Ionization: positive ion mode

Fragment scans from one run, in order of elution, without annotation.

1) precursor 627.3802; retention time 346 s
No. MZ RA
1 133.0827 8
2 137.0963 6
3 175.1531 6
4 307.2650 24
5 308.2665 6
6 381.2285 8
7 607.3853 13
8 624.0311 34
9 624.3696 15
10 624.8734 11
11 625.0333 7
12 625.3740 37
13 625.8679 10
14 627.3839 100

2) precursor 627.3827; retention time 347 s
No. MZ RA
1 81.0683 10
2 89.0590 11
3 177.1097 15
4 227.1286 16
5 307.2638 40
6 308.2628 10
7 607.3918 11
8 624.0354 59
9 624.3690 28
10 624.8713 12
11 625.0446 15
12 625.3647 42
13 625.8759 21
14 627.3821 100

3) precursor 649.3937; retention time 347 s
No. MZ RA
1 131.0882 7
2 165.0748 6
3 209.1523 6
4 215.1251 6
5 263.2364 12
6 307.2617 19
7 321.2406 9
8 629.3973 21
9 646.3868 23
10 646.8896 24
11 647.3540 51
12 647.4280 21
13 647.8837 19
14 649.3962 100

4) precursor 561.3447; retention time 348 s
No. MZ RA
1 144.9605 7
2 189.1186 7
3 245.1400 10
4 277.1309 7
5 289.1715 8
6 307.2624 15
7 308.2706 8
8 345.2056 11
9 518.1976 11
10 558.3333 38
11 558.8356 17
12 559.3256 27
13 559.3782 16
14 561.3458 100

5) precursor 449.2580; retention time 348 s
No. MZ RA
1 107.0868 6
2 165.1248 5
3 249.1505 6
4 264.1233 5
5 267.1371 6
6 277.2111 6
7 298.2707 5
8 307.1475 7
9 377.2086 5
10 385.1932 6
11 428.1166 5
12 428.4736 5
13 447.2715 11
14 449.2553 100

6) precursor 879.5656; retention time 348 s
No. MZ RA
1 89.0606 6
2 143.1050 3
3 307.2656 6
4 405.1432 4
5 449.2687 4
6 537.3277 3
7 581.3116 4
8 781.5270 4
9 875.5067 8
10 875.5997 4
11 876.5099 7
12 877.4925 9
13 877.5397 10
14 879.5647 100

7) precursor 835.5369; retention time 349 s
No. MZ RA
1 133.0844 9
2 184.0686 4
3 215.1253 5
4 300.0648 4
5 499.2206 5
6 537.2900 4
7 737.5040 7
8 831.4745 7
9 831.5780 4
10 832.5021 6
11 833.4431 11
12 833.5229 14
13 834.0084 5
14 835.5379 100

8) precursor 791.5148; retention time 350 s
No. MZ RA
1 189.1167 6
2 199.1360 5
3 215.1225 7
4 307.2651 6
5 353.2345 5
6 401.2258 5
7 581.2816 6
8 785.4258 5
9 787.4882 5
10 787.9534 5
11 788.4584 8
12 788.9867 8
13 789.4868 16
14 791.5116 100

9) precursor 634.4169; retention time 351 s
No. MZ RA
1 133.0845 16
2 142.0853 54
3 143.0884 17
4 154.0862 69
5 172.0922 13
6 317.1796 16
7 454.3539 100
8 455.3554 25
9 456.3662 14
10 472.3646 17
11 616.4125 21
12 631.3595 47
13 631.8660 14
14 632.3599 18

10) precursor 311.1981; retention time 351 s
No. MZ RA
1 135.1204 15
2 145.0401 6
3 159.0703 6
4 165.0917 11
5 173.1029 9
6 185.0675 6
7 237.1091 6
8 249.2128 7
9 273.1790 6
10 291.1976 22
11 295.2344 7
12 309.1738 13
13 309.2411 10
14 311.1961 100

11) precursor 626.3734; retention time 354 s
No. MZ RA
1 89.0586 5
2 133.0848 7
3 177.1132 4
4 245.9375 6
5 287.9510 4
6 323.2584 5
7 540.0016 4
8 541.0044 11
9 559.0198 6
10 622.0230 9
11 623.0319 100
12 623.3594 5
13 624.0345 27
14 626.3796 19

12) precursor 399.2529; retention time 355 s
No. MZ RA
1 83.0861 16
2 124.9988 11
3 133.9670 16
4 143.0125 11
5 199.0735 96
6 211.1505 12
7 239.2332 10
8 299.1622 82
9 300.1656 19
10 335.9768 18
11 356.9971 26
12 366.9963 44
13 376.9988 25
14 399.2473 100

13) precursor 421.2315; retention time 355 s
No. MZ RA
1 99.0817 9
2 109.0654 8
3 125.1001 8
4 155.1065 8
5 205.0849 7
6 221.0518 16
7 261.1133 7
8 321.1510 13
9 325.0295 8
10 351.1886 9
11 353.2053 7
12 419.2444 8
13 419.3097 12
14 421.2346 100

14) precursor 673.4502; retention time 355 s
No. MZ RA
1 89.0557 4
2 125.0932 3
3 133.0850 7
4 215.1292 4
5 249.0401 4
6 307.2654 9
7 323.2552 9
8 377.2372 5
9 479.2412 3
10 670.3981 32
11 670.9005 27
12 671.4115 26
13 671.9048 7
14 673.4485 100

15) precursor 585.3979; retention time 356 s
No. MZ RA
1 123.1110 2
2 133.0842 2
3 171.1042 3
4 177.1105 3
5 221.1475 2
6 307.2712 2
7 323.2635 4
8 565.3484 2
9 582.3486 16
10 582.8491 11
11 583.3417 7
12 583.3853 10
13 583.8499 5
14 585.3972 100

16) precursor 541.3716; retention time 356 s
No. MZ RA
1 89.0568 3
2 139.0739 2
3 145.0829 1
4 249.0401 1
5 263.2411 2
6 307.2612 3
7 345.2051 2
8 523.3663 2
9 527.3083 1
10 538.3237 11
11 538.8220 8
12 539.3206 10
13 539.8238 2
14 541.3707 100

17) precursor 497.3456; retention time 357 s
No. MZ RA
1 81.0658 2
2 147.1191 2
3 156.0978 2
4 171.1035 2
5 184.0741 21
6 307.2622 3
7 323.2583 3
8 337.2280 2
9 477.3239 2
10 479.3324 2
11 494.2993 5
12 495.2878 4
13 495.3301 10
14 497.3456 100

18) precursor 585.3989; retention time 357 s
No. MZ RA
1 89.0601 5
2 133.0853 7
3 165.0895 3
4 189.0496 4
5 239.1633 4
6 275.1599 3
7 279.2448 3
8 323.2543 8
9 581.7487 3
10 582.3530 42
11 582.8504 28
12 583.3593 26
13 583.8508 5
14 585.3980 100

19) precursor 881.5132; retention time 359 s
No. MZ RA
1 133.0913 10
2 227.1248 10
3 265.1447 16
4 283.1534 25
5 301.1677 37
6 313.2721 24
7 333.2170 9
8 521.3847 19
9 539.3906 12
10 877.5449 100
11 878.5513 63
12 879.0322 9
13 879.5369 87
14 880.0045 11

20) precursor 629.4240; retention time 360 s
No. MZ RA
1 89.0585 3
2 125.0972 2
3 149.1342 2
4 167.1082 2
5 279.1378 2
6 295.2241 2
7 307.2624 6
8 317.2040 2
9 626.3795 11
10 626.8715 7
11 627.3173 2
12 627.3808 9
13 627.8842 2
14 629.4233 100

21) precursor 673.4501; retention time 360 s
No. MZ RA
1 133.0863 3
2 137.1301 3
3 177.1103 2
4 215.1287 2
5 249.1883 2
6 261.1011 3
7 307.2636 6
8 663.3652 2
9 669.9047 2
10 670.3983 11
11 670.8722 4
12 671.2592 2
13 671.4407 6
14 673.4506 100

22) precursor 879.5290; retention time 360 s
No. MZ RA
1 215.1281 3
2 215.1528 3
3 227.1285 4
4 227.1973 5
5 228.2114 3
6 261.0365 4
7 317.2055 4
8 519.3246 4
9 875.5209 4
10 875.5850 7
11 876.5071 12
12 877.4677 9
13 877.5517 62
14 879.5284 100

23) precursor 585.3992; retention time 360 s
No. MZ RA
1 145.0995 2
2 151.1137 2
3 287.1452 2
4 293.2099 2
5 307.2589 3
6 308.2661 2
7 309.2772 2
8 317.1953 2
9 323.2618 2
10 413.2516 2
11 582.3591 6
12 582.8481 5
13 583.3488 7
14 585.3989 100

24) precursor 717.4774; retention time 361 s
No. MZ RA
1 161.0969 4
2 209.1447 4
3 277.1037 4
4 293.2085 3
5 337.2069 3
6 403.2384 4
7 562.3100 4
8 619.4361 4
9 679.4174 4
10 714.4282 14
11 714.9363 6
12 715.4140 16
13 715.9098 4
14 717.4755 100

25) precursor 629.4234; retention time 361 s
No. MZ RA
1 89.0583 3
2 133.0877 2
3 189.0749 2
4 307.2610 2
5 337.2090 3
6 527.3480 2
7 583.3223 2
8 591.4049 3
9 613.4480 3
10 621.3650 2
11 626.3754 7
12 627.3426 3
13 627.3868 11
14 629.4225 100

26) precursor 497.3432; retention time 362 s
No. MZ RA
1 89.0589 2
2 133.0828 2
3 177.1133 2
4 184.0739 7
5 227.2003 10
6 228.1990 2
7 307.2640 5
8 353.1410 2
9 479.3501 2
10 483.3315 1
11 494.2992 3
12 494.8033 1
13 495.3382 10
14 497.3464 100

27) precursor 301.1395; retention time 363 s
No. MZ RA
1 83.0846 9
2 125.1320 5
3 135.0762 5
4 151.1112 7
5 191.0408 5
6 242.2022 5
7 245.2253 8
8 247.1531 5
9 250.1291 5
10 269.0464 5
11 284.2520 6
12 292.1749 10
13 299.1513 6
14 301.1417 100

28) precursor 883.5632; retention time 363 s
No. MZ RA
1 133.0857 2
2 161.0964 2
3 227.2019 5
4 228.2028 3
5 647.7913 2
6 683.3689 2
7 684.3943 2
8 879.5119 3
9 879.6049 4
10 880.5397 3
11 880.5966 3
12 881.4364 2
13 881.5591 3
14 883.5620 100

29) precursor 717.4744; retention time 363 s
No. MZ RA
1 87.0424 3
2 133.0901 4
3 137.0956 2
4 171.1131 2
5 227.1270 4
6 245.1371 4
7 307.2646 3
8 683.3897 2
9 699.4056 5
10 714.4186 6
11 714.9118 2
12 715.4137 7
13 715.4594 5
14 717.4781 100

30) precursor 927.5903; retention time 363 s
No. MZ RA
1 155.1066 3
2 227.2014 8
3 253.0614 3
4 261.0245 3
5 544.1703 3
6 609.3369 3
7 625.3641 3
8 628.3404 3
9 658.3817 4
10 922.5964 5
11 923.5912 9
12 924.5311 9
13 925.5734 7
14 927.5902 100

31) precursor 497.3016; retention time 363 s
No. MZ RA
1 89.0617 14
2 121.0987 15
3 123.0867 14
4 133.0839 20
5 155.1049 16
6 184.0728 100
7 199.0957 12
8 227.2015 44
9 307.2614 36
10 430.4847 18
11 494.2901 21
12 494.3169 20
13 494.7843 20
14 495.3405 82

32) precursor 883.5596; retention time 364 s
No. MZ RA
1 215.1251 3
2 227.2014 10
3 228.2016 5
4 453.2517 3
5 523.3505 2
6 699.4244 2
7 879.5261 5
8 879.5958 7
9 880.0574 3
10 880.5106 4
11 880.6039 3
12 881.5093 10
13 881.5967 4
14 883.5615 100

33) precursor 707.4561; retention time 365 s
No. MZ RA
1 184.0759 1
2 227.1270 1
3 229.2102 1
4 275.1939 1
5 307.2671 1
6 403.2390 1
7 507.2771 1
8 521.3187 1
9 704.4421 2
10 704.5054 2
11 704.9146 1
12 705.4203 3
13 705.9222 2
14 707.4561 100

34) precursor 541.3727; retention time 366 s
No. MZ RA
1 107.0861 1
2 118.0860 1
3 227.1330 2
4 245.2213 1
5 301.1410 1
6 307.2582 3
7 318.1893 2
8 356.0140 1
9 380.3017 1
10 488.9688 1
11 538.3393 3
12 539.3519 17
13 539.8346 3
14 541.3693 100

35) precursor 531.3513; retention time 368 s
No. MZ RA
1 221.1354 3
2 227.1279 3
3 307.2612 2
4 343.2528 4
5 369.2244 4
6 371.2427 9
7 387.2376 6
8 415.2896 2
9 513.3379 8
10 514.3459 3
11 528.3272 4
12 529.3266 17
13 529.8220 6
14 531.3517 100

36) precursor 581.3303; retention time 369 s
No. MZ RA
1 95.0842 3
2 177.1122 3
3 210.1183 4
4 211.0910 4
5 277.1561 3
6 307.2658 8
7 393.2249 10
8 432.7125 3
9 437.2467 3
10 545.3994 3
11 578.3704 3
12 579.3439 9
13 579.3978 5
14 581.3309 100

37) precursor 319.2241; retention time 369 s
No. MZ RA
1 74.9532 3
2 171.0939 4
3 177.1667 4
4 189.1024 4
5 256.0601 3
6 276.1747 4
7 277.8419 5
8 290.1516 4
9 291.1387 4
10 295.0605 6
11 302.1058 5
12 303.2305 3
13 317.2130 13
14 319.2256 100

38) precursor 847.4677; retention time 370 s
No. MZ RA
1 133.0820 5
2 184.0692 6
3 227.1293 6
4 355.1825 5
5 369.1841 6
6 591.1761 5
7 591.2203 9
8 659.3564 11
9 685.4104 12
10 843.4578 6
11 844.4969 13
12 845.5021 6
13 845.5526 8
14 847.4673 100

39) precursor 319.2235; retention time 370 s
No. MZ RA
1 133.0980 5
2 152.9998 6
3 189.1443 5
4 203.0650 6
5 211.0618 5
6 225.1622 6
7 228.0737 5
8 236.1003 5
9 261.1285 5
10 270.1032 5
11 311.0439 16
12 313.1071 5
13 317.2019 14
14 319.2254 100

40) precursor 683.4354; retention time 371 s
No. MZ RA
1 153.0926 3
2 184.1011 3
3 200.0947 3
4 215.1234 3
5 243.1219 3
6 307.2654 5
7 391.1961 3
8 597.3177 4
9 657.8746 3
10 680.3892 4
11 680.4184 4
12 680.9016 3
13 681.4307 8
14 683.4341 100

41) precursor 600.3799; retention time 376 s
No. MZ RA
1 89.0568 5
2 133.0834 15
3 135.1150 6
4 169.1955 8
5 177.1120 12
6 221.1383 5
7 505.2834 5
8 579.2953 5
9 589.8835 7
10 597.3672 20
11 597.9006 12
12 598.3990 20
13 598.8709 5
14 600.3773 100

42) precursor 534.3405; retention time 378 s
No. MZ RA
1 89.0585 10
2 133.0852 10
3 155.0973 3
4 177.1131 11
5 188.1041 4
6 221.1351 4
7 439.2515 3
8 523.3516 5
9 523.8458 6
10 531.3316 9
11 531.3780 11
12 531.8430 9
13 532.3718 8
14 534.3369 100

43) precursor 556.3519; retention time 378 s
No. MZ RA
1 87.0450 3
2 89.0596 9
3 177.1107 5
4 188.1061 3
5 210.1104 3
6 338.2361 4
7 371.2252 3
8 545.3582 4
9 553.3406 15
10 553.8358 6
11 553.8741 9
12 554.3207 4
13 554.3688 7
14 556.3513 100

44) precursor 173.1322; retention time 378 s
No. MZ RA
1 108.9115 5
2 131.0829 30
3 131.9300 16
4 149.9330 6
5 163.0262 5
6 173.1335 100

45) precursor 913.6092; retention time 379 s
No. MZ RA
1 89.0577 1
2 133.0875 1
3 909.6564 4
4 910.6571 3
5 911.5081 1
6 911.6232 1
7 911.6630 1
8 913.6072 100

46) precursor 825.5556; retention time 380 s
No. MZ RA
1 133.0838 1
2 184.0739 1
3 821.6077 2
4 822.6083 1
5 823.6149 1
6 825.5552 100

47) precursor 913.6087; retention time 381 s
No. MZ RA
1 89.0582 2
2 249.0428 1
3 277.2212 1
4 627.3316 1
5 909.4973 1
6 909.6493 3
7 910.0227 1
8 910.5297 1
9 910.6480 2
10 911.4691 1
11 911.5292 1
12 911.5946 1
13 911.6569 1
14 913.6066 100

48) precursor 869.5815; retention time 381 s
No. MZ RA
1 89.0575 1
2 135.1175 1
3 228.1393 1
4 865.5074 1
5 865.6311 3
6 866.5174 1
7 866.6331 2
8 867.0150 1
9 867.4072 1
10 867.4633 1
11 867.5602 1
12 869.5819 100

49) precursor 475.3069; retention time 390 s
No. MZ RA
1 89.0581 12
2 90.0625 3
3 95.0858 3
4 119.0842 2
5 133.0853 12
6 177.1181 4
7 188.1018 2
8 221.1296 2
9 380.2253 3
10 464.3096 3
11 472.3004 7
12 472.7983 4
13 473.3436 100
14 475.3067 42

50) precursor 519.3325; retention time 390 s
No. MZ RA
1 89.0583 15
2 133.0866 11
3 155.0984 6
4 169.1917 4
5 177.1129 12
6 205.0134 3
7 325.2743 6
8 499.3627 3
9 508.3407 3
10 516.3273 14
11 516.3732 5
12 516.8181 9
13 517.3712 95
14 519.3323 100

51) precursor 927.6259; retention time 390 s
No. MZ RA
1 89.0576 2
2 145.1053 1
3 199.1284 1
4 227.1271 2
5 313.2684 1
6 349.1732 1
7 923.5955 2
8 923.6705 4
9 924.5506 1
10 924.5917 2
11 924.6731 2
12 925.5535 2
13 925.6242 2
14 927.6252 100

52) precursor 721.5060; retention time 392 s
No. MZ RA
1 89.0584 1
2 125.0943 1
3 133.0856 2
4 177.1149 2
5 215.1258 1
6 387.2293 2
7 696.4140 1
8 717.4702 6
9 717.9498 3
10 718.4800 20
11 719.4252 5
12 719.4831 12
13 719.5623 2
14 721.5062 100

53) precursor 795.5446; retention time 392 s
No. MZ RA
1 133.0850 1
2 229.1434 1
3 313.2709 1
4 373.1926 1
5 467.3721 1
6 611.4193 1
7 612.4183 1
8 791.4974 1
9 791.5906 3
10 791.9987 2
11 792.9572 1
12 793.4936 1
13 793.5680 1
14 795.5450 100

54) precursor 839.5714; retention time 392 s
No. MZ RA
1 159.1078 1
2 184.0762 1
3 213.1172 1
4 325.2743 1
5 651.5319 1
6 835.5153 1
7 835.6190 3
8 836.4478 1
9 836.4897 1
10 836.6055 2
11 837.5446 1
12 837.9866 1
13 838.0222 1
14 839.5699 100

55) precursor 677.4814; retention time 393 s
No. MZ RA
1 133.0851 5
2 165.0938 2
3 177.1104 1
4 257.2412 2
5 652.3815 3
6 657.3676 2
7 673.4445 9
8 673.9294 6
9 674.4498 29
10 674.9273 2
11 675.3974 3
12 675.4628 12
13 675.5369 2
14 677.4821 100

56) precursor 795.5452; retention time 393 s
No. MZ RA
1 177.1101 1
2 307.2667 1
3 313.2701 1
4 323.2473 1
5 373.1761 1
6 467.3854 1
7 468.3737 1
8 791.5108 1
9 791.5880 1
10 792.4890 1
11 792.5817 1
12 793.4469 1
13 793.5010 1
14 795.5445 100

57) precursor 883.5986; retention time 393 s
No. MZ RA
1 89.0587 1
2 144.0813 1
3 223.1070 1
4 241.0898 1
5 844.5146 1
6 879.5310 1
7 879.5588 1
8 879.6386 3
9 880.5090 1
10 880.5443 1
11 880.6151 1
12 881.5024 1
13 881.6435 1
14 883.5958 100

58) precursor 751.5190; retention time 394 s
No. MZ RA
1 89.0581 1
2 133.0851 1
3 307.2564 1
4 601.3344 1
5 713.3623 1
6 730.5439 1
7 747.4335 1
8 747.4733 1
9 747.5686 1
10 748.4457 2
11 748.5556 1
12 748.9639 1
13 749.4438 3
14 751.5188 100

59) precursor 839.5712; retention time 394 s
No. MZ RA
1 89.0571 1
2 97.1004 1
3 133.0873 1
4 184.0697 1
5 199.1331 1
6 325.2777 1
7 651.5338 1
8 835.5165 1
9 835.6231 2
10 836.1390 1
11 836.5110 1
12 836.6177 1
13 837.5111 1
14 839.5706 100

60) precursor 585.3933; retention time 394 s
No. MZ RA
1 85.1016 2
2 89.0582 4
3 133.0839 6
4 166.0894 1
5 177.1098 3
6 188.1039 1
7 307.2728 1
8 547.3149 2
9 574.3810 1
10 582.3603 3
11 582.8615 3
12 583.3914 4
13 583.8865 2
14 585.3936 100

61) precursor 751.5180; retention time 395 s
No. MZ RA
1 97.1013 1
2 151.0797 1
3 177.1093 1
4 215.1298 1
5 249.0393 1
6 747.4785 1
7 747.5860 1
8 748.4503 1
9 748.5781 2
10 748.9669 1
11 749.4470 1
12 749.5124 1
13 751.5193 100

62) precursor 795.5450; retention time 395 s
No. MZ RA
1 133.0864 1
2 313.2670 1
3 791.5063 1
4 791.5884 2
5 792.0018 1
6 792.4650 1
7 792.5923 2
8 792.9861 1
9 793.4742 1
10 793.5528 1
11 793.6064 1
12 795.5457 100

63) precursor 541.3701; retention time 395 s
No. MZ RA
1 85.0989 3
2 89.0584 5
3 133.0855 6
4 144.0763 2
5 155.0996 2
6 166.0904 2
7 177.1134 2
8 227.1279 2
9 353.2664 2
10 523.4188 2
11 538.3340 6
12 538.8371 4
13 539.3361 4
14 541.3699 100

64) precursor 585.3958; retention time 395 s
No. MZ RA
1 85.0995 3
2 133.0838 5
3 177.1090 2
4 179.0003 2
5 188.0999 2
6 232.1299 3
7 525.2941 2
8 564.8265 2
9 567.4595 2
10 582.3550 4
11 582.8593 4
12 583.3434 4
13 583.4093 4
14 585.3952 100

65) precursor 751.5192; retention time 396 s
No. MZ RA
1 89.0590 1
2 249.0449 1
3 569.3095 1
4 695.4458 1
5 747.4586 2
6 747.5645 1
7 747.9865 1
8 748.4500 1
9 748.5822 1
10 748.9305 1
11 749.4263 1
12 749.5284 1
13 749.5579 1
14 751.5189 100

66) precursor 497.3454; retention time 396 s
No. MZ RA
1 85.1006 3
2 89.0602 7
3 102.0689 3
4 124.0816 2
5 133.0845 10
6 177.1107 3
7 221.1388 2
8 243.1517 2
9 333.1845 2
10 479.3983 3
11 494.3049 4
12 494.8070 3
13 495.3481 4
14 497.3408 100

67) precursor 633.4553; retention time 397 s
No. MZ RA
1 87.0433 2
2 89.0577 2
3 101.0600 1
4 133.0851 1
5 205.0218 1
6 425.1595 1
7 453.2293 1
8 608.3469 2
9 608.8537 2
10 630.3674 2
11 630.5044 1
12 631.3646 2
13 631.4255 4
14 633.4547 100

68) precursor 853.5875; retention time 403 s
No. MZ RA
1 89.0607 1
2 133.0840 1
3 161.1160 1
4 221.1211 1
5 225.1281 1
6 341.3077 1
7 849.5067 1
8 849.6448 1
9 850.0240 1
10 850.5861 1
11 850.6460 2
12 850.9845 1
13 851.5624 2
14 853.5859 100

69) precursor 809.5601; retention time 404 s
No. MZ RA
1 111.1139 1
2 184.0729 1
3 221.1186 1
4 307.2673 1
5 349.2692 1
6 571.3174 1
7 805.5155 1
8 805.5577 1
9 805.6109 2
10 806.4506 1
11 806.5461 1
12 806.6075 1
13 807.5544 1
14 809.5586 100

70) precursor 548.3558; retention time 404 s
No. MZ RA
1 85.1005 2
2 87.0443 2
3 89.0592 11
4 99.1157 2
5 133.0848 12
6 177.1125 6
7 221.1377 2
8 271.2672 2
9 537.3705 2
10 545.3388 12
11 545.4022 69
12 545.8506 3
13 546.4050 33
14 548.3530 100

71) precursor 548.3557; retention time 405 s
No. MZ RA
1 85.1003 3
2 87.0436 2
3 89.0574 7
4 127.1472 3
5 133.0834 10
6 155.0988 3
7 177.1120 8
8 221.1391 2
9 271.2682 2
10 537.3640 3
11 545.4025 81
12 545.8536 8
13 546.4042 33
14 548.3537 100

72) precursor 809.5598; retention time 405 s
No. MZ RA
1 89.0593 1
2 177.1124 1
3 184.0750 1
4 249.0399 1
5 351.2570 1
6 353.2588 1
7 514.2457 1
8 805.4984 1
9 805.5466 1
10 805.6118 1
11 806.5317 1
12 807.5002 1
13 807.5439 1
14 809.5604 100

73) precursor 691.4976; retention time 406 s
No. MZ RA
1 89.0584 3
2 133.0840 2
3 184.0750 2
4 227.1309 1
5 387.2217 2
6 542.3102 2
7 675.4595 2
8 687.4402 4
9 687.9402 19
10 688.4409 16
11 688.9412 3
12 689.4402 4
13 689.4814 2
14 691.4969 100

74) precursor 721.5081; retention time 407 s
No. MZ RA
1 133.0865 1
2 184.0719 1
3 239.1311 1
4 272.1734 1
5 397.2054 1
6 457.2953 1
7 703.4237 1
8 717.9553 1
9 718.4713 1
10 718.6053 1
11 719.4410 1
12 719.4917 1
13 721.5075 100

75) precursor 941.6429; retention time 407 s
No. MZ RA
1 937.5988 1
2 937.6240 1
3 937.6904 2
4 938.6282 1
5 938.6823 1
6 939.6920 1
7 941.6393 100

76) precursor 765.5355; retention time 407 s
No. MZ RA
1 89.0577 1
2 244.0723 1
3 686.2656 1
4 717.9490 1
5 761.4467 1
6 761.4781 1
7 761.5859 1
8 761.9478 1
9 762.4391 1
10 762.4971 1
11 762.5903 1
12 763.4849 2
13 763.5212 2
14 765.5348 100

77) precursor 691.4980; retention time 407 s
No. MZ RA
1 89.0560 1
2 133.0865 2
3 177.1110 2
4 184.0728 1
5 283.2646 1
6 387.2227 1
7 687.4387 3
8 687.9423 19
9 688.4443 11
10 688.5513 1
11 688.9449 6
12 689.4553 2
13 689.4855 3
14 691.4971 100

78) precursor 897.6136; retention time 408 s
No. MZ RA
1 893.6595 4
2 894.6635 2
3 895.6515 1
4 897.6133 100

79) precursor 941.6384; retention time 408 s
No. MZ RA
1 937.5843 1
2 937.6880 4
3 938.5928 1
4 938.6982 2
5 939.5334 1
6 939.5745 1
7 939.6276 1
8 939.6868 1
9 941.6385 100

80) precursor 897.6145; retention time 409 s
No. MZ RA
1 89.0583 1
2 133.0884 1
3 184.0729 1
4 893.5771 1
5 893.6630 4
6 894.6669 2
7 895.4355 1
8 895.6059 1
9 895.6558 1
10 897.6125 100

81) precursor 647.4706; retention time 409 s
No. MZ RA
1 85.1008 1
2 89.0582 2
3 133.0839 4
4 160.0438 1
5 177.1126 3
6 270.3148 1
7 283.2607 1
8 337.2057 1
9 643.4175 1
10 643.9182 25
11 644.4186 12
12 644.9172 6
13 645.4547 3
14 647.4709 100

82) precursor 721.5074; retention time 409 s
No. MZ RA
1 85.0991 1
2 89.0593 1
3 184.0734 2
4 283.1673 1
5 703.4116 1
6 717.4606 1
7 717.9417 1
8 717.9828 1
9 718.4756 1
10 718.5589 1
11 719.4194 1
12 719.4799 1
13 719.5612 1
14 721.5068 100

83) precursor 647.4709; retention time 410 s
No. MZ RA
1 89.0585 3
2 133.0830 1
3 184.0679 1
4 205.0148 1
5 283.2619 2
6 415.2226 1
7 630.3460 1
8 643.4019 2
9 643.9177 20
10 644.4174 16
11 644.5198 1
12 644.9221 4
13 645.4631 1
14 647.4703 100

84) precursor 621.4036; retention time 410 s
No. MZ RA
1 89.0580 14
2 133.0842 11
3 274.9307 11
4 289.9423 15
5 331.9536 10
6 393.9706 16
7 413.9767 11
8 415.9747 10
9 475.9926 20
10 477.9879 24
11 540.0044 49
12 558.0177 22
13 619.4186 14
14 621.4022 100

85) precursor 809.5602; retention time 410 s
No. MZ RA
1 805.5081 1
2 805.6130 2
3 806.5218 1
4 806.6137 1
5 807.4453 1
6 807.5571 1
7 809.5603 100

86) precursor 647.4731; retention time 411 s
No. MZ RA
1 89.0612 2
2 182.0602 1
3 249.0401 1
4 261.2131 1
5 283.2649 5
6 622.3688 1
7 643.4059 2
8 643.9146 17
9 643.9866 1
10 644.4200 14
11 644.9180 5
12 645.4526 3
13 645.9112 1
14 647.4697 100

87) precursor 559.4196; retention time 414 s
No. MZ RA
1 89.0576 3
2 133.0846 3
3 155.1030 1
4 205.0171 1
5 249.0409 1
6 283.2626 5
7 309.2759 1
8 534.3179 1
9 555.8657 4
10 556.3618 14
11 556.8616 2
12 557.3510 1
13 557.4003 2
14 559.4179 100

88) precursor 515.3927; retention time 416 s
No. MZ RA
1 89.0587 3
2 97.1018 1
3 133.0807 1
4 138.0310 1
5 283.2612 3
6 293.0654 1
7 309.2800 1
8 347.2026 1
9 512.2968 2
10 512.3378 6
11 512.8419 3
12 513.3116 2
13 513.3773 2
14 515.3912 100

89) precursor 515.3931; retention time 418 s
No. MZ RA
1 89.0568 4
2 133.0848 4
3 138.0336 1
4 160.0450 1
5 177.1141 1
6 205.0140 2
7 249.0468 2
8 283.2625 4
9 381.1267 1
10 511.8363 1
11 512.3386 7
12 512.8366 2
13 513.3661 3
14 515.3909 100

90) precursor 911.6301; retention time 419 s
No. MZ RA
1 89.0584 1
2 265.1725 1
3 907.5964 6
4 907.6735 3
5 908.5137 1
6 908.6039 4
7 908.6763 1
8 909.4933 1
9 909.6002 2
10 911.6282 100

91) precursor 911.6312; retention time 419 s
No. MZ RA
1 89.0593 1
2 907.6008 8
3 908.5978 6
4 908.6932 1
5 909.6055 2
6 910.0643 1
7 911.6287 100
